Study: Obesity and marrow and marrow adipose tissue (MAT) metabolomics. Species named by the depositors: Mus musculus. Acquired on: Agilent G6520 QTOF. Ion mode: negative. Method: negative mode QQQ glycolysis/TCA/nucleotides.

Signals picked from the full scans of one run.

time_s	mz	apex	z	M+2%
1121	348.874	9.1e2	-	-
1122	489.279	2.7e3	1	18
1122	558.066	9.1e2	-	-
1123	325.019	2.0e3	1	-
1125	366.888	2.1e3	-	-
1125	174.956	1.2e3	-	-
1127	268.900	1.4e3	-	-
1127	311.905	1.1e3	-	-
1129	470.257	1.1e3	-	-
1129	293.890	9.2e2	-	-
1138	268.904	1.1e3	-	-
1139	346.877	1.7e3	-	-
1147	257.928	9.6e2	-	-
1148	470.258	1.1e3	-	-
1155	335.903	9.5e2	-	-
1156	311.907	1.0e3	-	-
1159	348.873	9.6e2	-	-
1161	174.954	1.4e3	-	-
1164	488.284	1.6e3	-	-
1165	362.051	3.5e4	1	3
1165	420.011	1.9e3	-	-
1165	384.032	1.6e3	-	-
1165	134.894	1.6e3	-	-
1165	272.885	1.1e3	-	-
1165	504.295	9.5e2	-	-
1165	530.326	9.5e2	-	-
1166	440.029	1.9e3	-	-
1166	268.902	1.2e3	-	-
1169	311.904	1.1e3	-	-
1182	311.906	1.2e3	-	-
1187	59.014	1.1e3	-	-
1190	293.892	1.3e3	-	-
1192	462.270	1.3e3	-	-
1194	209.934	1.0e3	-	-
1194	289.912	9.0e2	-	-
1195	473.267	9.5e2	-	-
1199	268.902	1.4e3	-	-
1204	275.018	1.7e4	-	-
1205	297.000	2.0e3	-	-
1209	463.268	1.9e3	-	-
1209	335.904	9.6e2	-	-
1211	325.020	1.6e3	-	-
1211	207.070	1.0e3	-	-
1211	530.323	1.0e3	-	-
1211	365.887	1.0e3	-	-
1212	433.296	1.4e3	-	-
1212	504.294	9.3e2	-	-
1213	289.909	1.1e3	-	-
1214	287.913	2.0e3	-	-
1214	365.891	1.0e3	-	-
1215	503.278	1.8e3	-	-
1222	620.021	2.7e4	1	5
1222	742.069	1.9e4	1	9
1223	764.050	4.1e3	1	-
1224	802.035	1.2e3	-	-
1225	309.506	1.6e3	-	-
1227	372.971	4.8e3	1	11
1227	294.994	2.7e3	-	-
1227	378.992	2.2e3	-	-
1227	129.020	1.7e3	-	-
1227	407.282	1.3e3	-	-
1227	411.078	1.2e3	-	-
1227	371.974	1.2e3	-	-
1228	191.020	5.5e4	1	2
1228	197.040	2.6e4	-	-
1228	111.009	6.3e3	-	-
1228	450.948	1.0e3	-	-
1229	116.026	3.1e3	-	-
1235	196.978	1.1e3	-	-
1248	59.014	1.1e3	-	-
1251	198.955	9.9e2	-	-
1252	173.958	1.3e3	-	-
1252	346.880	9.8e2	-	-
1252	268.904	9.3e2	-	-
1253	504.303	9.2e2	-	-
1253	284.269	9.0e2	-	-
1255	335.902	9.5e2	-	-
1266	287.912	2.2e3	-	-
1267	487.284	4.8e3	-	-
1267	207.069	1.3e3	-	-
1267	281.249	1.0e3	-	-
1267	504.304	9.1e2	-	-
1268	461.270	4.2e3	-	-
1268	337.899	1.0e3	-	-
1268	530.322	1.0e3	-	-
1268	294.890	9.7e2	-	-
1268	473.268	9.2e2	-	-
1269	346.878	1.2e3	-	-
1269	490.278	9.0e2	-	-
1270	174.955	1.2e3	-	-
1271	325.020	1.4e3	-	-
1273	268.902	1.1e3	-	-
1274	294.892	1.1e3	-	-
1274	412.826	9.7e2	-	-
1277	174.958	9.9e2	-	-
1278	59.015	1.6e3	-	-
1279	322.931	1.1e3	-	-
1280	166.975	3.0e3	-	-
1280	244.953	9.9e2	-	-
1281	78.960	1.4e3	-	-
1283	293.890	9.2e2	-	-
1287	311.906	1.3e3	-	-
1288	448.006	1.4e3	-	-
1291	426.024	2.4e4	1	-
1291	504.001	1.6e3	-	-
1291	330.921	9.3e2	-	-
1295	234.923	3.4e3	-	-
1295	289.910	9.9e2	-	-
1296	310.903	4.0e3	-	-
1296	314.907	9.9e2	-	-
1297	294.891	9.8e2	-	-
1302	444.242	1.0e3	-	-
1305	462.271	1.4e3	-	-
1316	338.990	5.6e3	-	-
1316	345.010	2.9e3	-	-
1320	174.956	1.3e3	-	-
1324	808.120	2.6e4	1	12
1324	403.556	1.6e4	2	-
1324	830.101	2.7e3	1	-
1324	433.540	2.6e3	2	-
1324	832.071	1.6e3	1	-
1325	414.546	1.4e3	2	-
1329	407.280	1.3e3	1	-
1329	314.906	9.2e2	-	-
1330	287.912	2.0e3	-	-
1330	311.905	1.3e3	-	-
1330	338.897	9.1e2	-	-
1336	387.553	1.2e3	-	-
1336	776.107	9.5e2	-	-
1339	174.955	1.0e3	-	-
1341	397.865	9.4e2	-	-
1342	442.018	1.8e4	1	4
1342	464.002	1.7e3	-	-
1342	337.899	1.1e3	-	-
1342	207.070	1.1e3	-	-
1343	744.085	1.9e3	-	-
1343	311.908	1.2e3	-	-
1344	191.021	1.2e3	-	-
1354	396.866	2.7e3	-	-
1354	160.842	1.4e3	-	-
1355	744.086	2.2e3	1	-
1355	463.267	1.6e3	-	-
1355	371.539	1.2e3	-	-
1355	198.955	9.4e2	-	-
1360	442.868	9.4e2	-	-
1361	503.278	1.6e3	-	-
1361	395.868	9.1e2	-	-
1362	462.269	1.3e3	-	-
1362	162.839	1.2e3	-	-
1367	330.921	9.3e2	-	-
1371	311.906	1.0e3	-	-
1377	426.023	1.5e3	-	-
1384	365.892	1.0e3	-	-
1385	268.901	1.1e3	-	-
1392	335.903	1.0e3	-	-
1392	257.925	9.1e2	-	-
1393	294.889	1.2e3	-	-
1394	247.040	1.2e3	-	-
1394	289.909	9.6e2	-	-
1399	160.843	1.0e3	-	-
1403	59.014	1.6e3	-	-
1425	311.905	1.1e3	-	-
1425	160.842	1.0e3	-	-
1425	365.889	9.3e2	-	-
1431	337.899	1.0e3	-	-
1435	59.014	1.3e3	-	-
1444	505.990	1.0e4	1	-
1444	314.909	9.9e2	-	-
1445	527.971	1.3e3	-	-
1446	412.827	1.1e3	-	-
1448	207.069	1.1e3	-	-
1449	247.041	1.3e3	-	-
1458	59.014	9.6e2	-	-
1463	462.269	9.1e2	-	-
1473	397.866	9.2e2	-	-
1483	364.890	4.3e3	-	-
1483	337.899	1.2e3	-	-
1483	534.811	1.1e3	-	-
1484	207.070	1.3e3	-	-
1484	311.904	1.1e3	-	-
1493	521.985	5.3e3	1	-
1493	314.906	9.8e2	-	-
1494	173.958	1.5e3	-	-
1495	289.911	9.7e2	-	-
1506	294.890	1.1e3	-	-
1516	293.892	1.4e3	-	-
1516	247.042	1.4e3	-	-
1527	475.845	1.0e3	-	-
1529	59.014	9.2e2	-	-
1531	312.907	2.5e3	-	-
1531	207.071	1.0e3	-	-
1532	257.925	9.0e2	-	-
1534	314.906	8.9e2	-	-
1536	294.890	1.1e3	-	-
1536	371.869	1.0e3	-	-
1536	395.871	9.2e2	-	-
1546	352.858	1.5e3	-	-
1546	335.903	1.3e3	-	-
1546	337.899	1.2e3	-	-
1546	430.837	9.6e2	-	-
1547	534.810	1.3e3	1	-
1547	397.866	1.3e3	-	-
1547	395.868	9.0e2	-	-
1552	442.867	1.0e3	-	-
1553	258.922	3.3e3	-	-
1554	365.890	1.0e3	-	-
1557	474.844	1.8e3	-	-
1559	412.825	1.3e3	-	-
1559	398.864	1.1e3	-	-
1563	489.283	1.0e3	-	-
1573	59.014	1.4e3	-	-
1573	255.235	1.3e3	-	-
1575	172.958	1.3e4	-	-
1575	396.866	3.4e3	-	-
1575	335.901	1.1e3	-	-
1576	292.892	5.6e3	-	-
1576	154.947	4.8e3	-	-
1576	283.266	1.5e3	-	-
1576	338.897	1.1e3	-	-
1576	249.033	9.8e2	-	-
1576	294.890	9.0e2	-	-
1577	330.919	1.1e3	-	-
1581	293.892	1.3e3	-	-
1581	412.826	1.2e3	-	-
1582	370.869	3.0e3	-	-
1582	314.906	9.4e2	-	-
1586	456.827	1.2e3	-	-
1586	257.925	9.6e2	-	-
1587	336.899	4.5e3	-	-
1587	311.906	1.3e3	-	-
1587	294.889	9.5e2	-	-
1602	463.268	1.2e3	-	-
1602	289.908	9.7e2	-	-
1611	174.956	1.5e3	-	-
1611	198.953	1.0e3	-	-
1612	530.321	1.1e3	-	-
1612	504.295	9.6e2	-	-
1612	470.256	9.2e2	-	-
1619	530.325	9.7e2	-	-
1623	330.978	1.3e3	-	-
1624	280.984	9.1e2	-	-
1625	489.280	2.9e3	-	-
1625	488.285	2.0e3	-	-
1626	380.977	1.5e3	-	-
1627	515.288	9.4e2	-	-
1628	430.975	1.5e3	-	-
1628	470.257	1.0e3	-	-
1629	173.957	1.7e3	-	-
1630	293.891	9.7e2	-	-
1631	490.281	9.0e2	-	-
1632	248.973	3.9e4	1	-
1632	407.281	1.8e3	1	-
1632	230.985	1.0e3	-	-
1633	487.284	5.5e3	-	-
1633	461.270	5.0e3	1	44
1633	421.226	3.0e3	1	-
1633	207.070	2.1e3	-	-
1633	503.277	1.9e3	-	-
1634	433.297	2.2e3	-	-
1634	265.148	1.5e3	-	-
1634	444.242	1.3e3	-	-
1634	227.201	1.2e3	-	-
1635	227.203	1.4e3	-	-
1635	289.908	9.2e2	-	-
1636	473.270	1.1e3	-	-
1637	513.297	1.0e3	1	-
1639	294.891	1.2e3	-	-
1639	297.152	1.1e3	-	-
1640	327.016	9.3e2	-	-
1641	256.237	1.8e3	-	-
1641	293.179	1.1e3	-	-
1642	311.170	3.4e3	1	-
1642	281.250	1.5e3	-	-
1642	501.268	1.2e3	-	-
1646	325.185	2.1e3	-	-
1647	284.268	1.4e3	-	-
1647	174.958	9.1e2	-	-
1650	529.292	9.3e2	-	-
1655	339.035	9.9e2	-	-
1656	462.266	1.1e3	-	-
1662	59.014	1.0e3	-	-
1667	197.808	1.1e3	-	-
1670	289.909	1.3e3	-	-
1671	325.020	2.1e3	-	-
1675	504.300	9.2e2	-	-
1676	337.899	1.0e3	-	-
1679	268.902	1.5e3	-	-
1679	488.284	1.4e3	-	-
1679	513.297	9.6e2	-	-
1682	311.905	1.3e3	-	-
1683	366.888	2.4e3	-	-
1687	365.890	1.0e3	-	-
1692	346.879	1.3e3	-	-
1692	501.267	1.0e3	-	-
1692	470.261	9.2e2	-	-
1693	327.016	1.3e3	-	-
1694	365.887	9.0e2	-	-
1697	290.906	9.1e2	-	-
1708	346.876	1.0e3	-	-
1708	335.902	9.5e2	-	-
1716	505.281	9.4e2	-	-
1717	209.934	1.1e3	-	-
1718	352.858	1.0e3	1	-
1719	173.958	9.4e2	-	-
1723	281.247	1.3e3	-	-
1728	470.256	1.1e3	-	-
1740	281.249	1.2e3	-	-
1741	293.891	9.8e2	-	-
1741	365.890	9.6e2	-	-
1742	174.955	9.4e2	-	-
1746	312.907	1.8e3	-	-
1746	346.879	1.1e3	-	-
1747	487.286	2.8e3	-	-
1747	230.986	9.2e2	-	-
1750	489.279	1.7e3	-	-
1750	327.018	1.1e3	-	-
1760	284.270	1.0e3	-	-
1764	256.237	1.2e3	-	-
1766	197.808	1.2e3	-	-
1770	421.226	1.2e3	-	-
1773	311.170	1.1e3	-	-
1777	312.906	1.8e3	-	-
1783	173.957	9.2e2	-	-
1787	346.877	1.0e3	-	-
1788	311.169	1.2e3	-	-
1788	325.183	1.1e3	-	-
1799	325.019	1.7e3	-	-
1803	330.921	9.3e2	-	-
1808	503.277	1.1e3	-	-
1811	249.976	1.1e3	-	-
1827	489.279	1.1e3	-	-
1841	249.973	9.9e2	-	-
1843	312.907	1.5e3	-	-
1849	249.976	1.1e3	-	-
1891	168.989	9.2e2	-	-
1892	249.975	1.2e3	-	-
1892	194.907	1.1e3	-	-
1904	396.865	1.1e3	-	-
1910	311.906	9.2e2	-	-
1926	283.265	2.4e4	1	-
1926	255.233	2.3e4	1	-
1926	421.227	7.4e3	1	-
1926	325.185	4.6e3	1	-
1926	281.249	4.2e3	1	-
1926	311.170	3.4e3	-	-
1926	585.345	2.5e3	-	-
1926	269.249	1.9e3	-	-
1926	339.203	1.6e3	-	-
1926	293.179	1.3e3	-	-
1926	955.973	1.3e3	-	-
1926	480.972	9.3e2	-	-
1927	430.975	2.8e3	-	-
1927	253.217	1.5e3	-	-
1927	621.326	1.2e3	-	-
1927	279.232	1.2e3	-	-
1930	444.974	9.3e2	-	-
1931	380.976	2.4e3	-	-
1936	421.226	4.5e3	-	-
1936	380.977	3.4e3	-	-
1936	430.975	2.9e3	-	-
1936	227.201	1.3e3	-	-
1943	249.111	8.9e2	-	-
1945	249.975	1.6e3	-	-
1946	209.934	9.0e2	-	-
1970	421.225	2.0e3	-	-
1970	380.976	1.4e3	-	-
1970	325.185	1.3e3	-	-
1979	272.885	9.5e2	-	-
2005	272.885	9.1e2	-	-
2028	396.865	9.3e2	-	-
2030	487.287	9.8e2	-	-
2030	325.023	9.5e2	-	-
2031	268.902	1.3e3	-	-
2033	311.907	9.7e2	-	-
2040	249.975	1.6e3	-	-
2041	272.884	9.4e2	-	-
2045	256.239	1.1e3	-	-
2054	366.886	1.2e3	-	-
2087	249.977	1.5e3	-	-
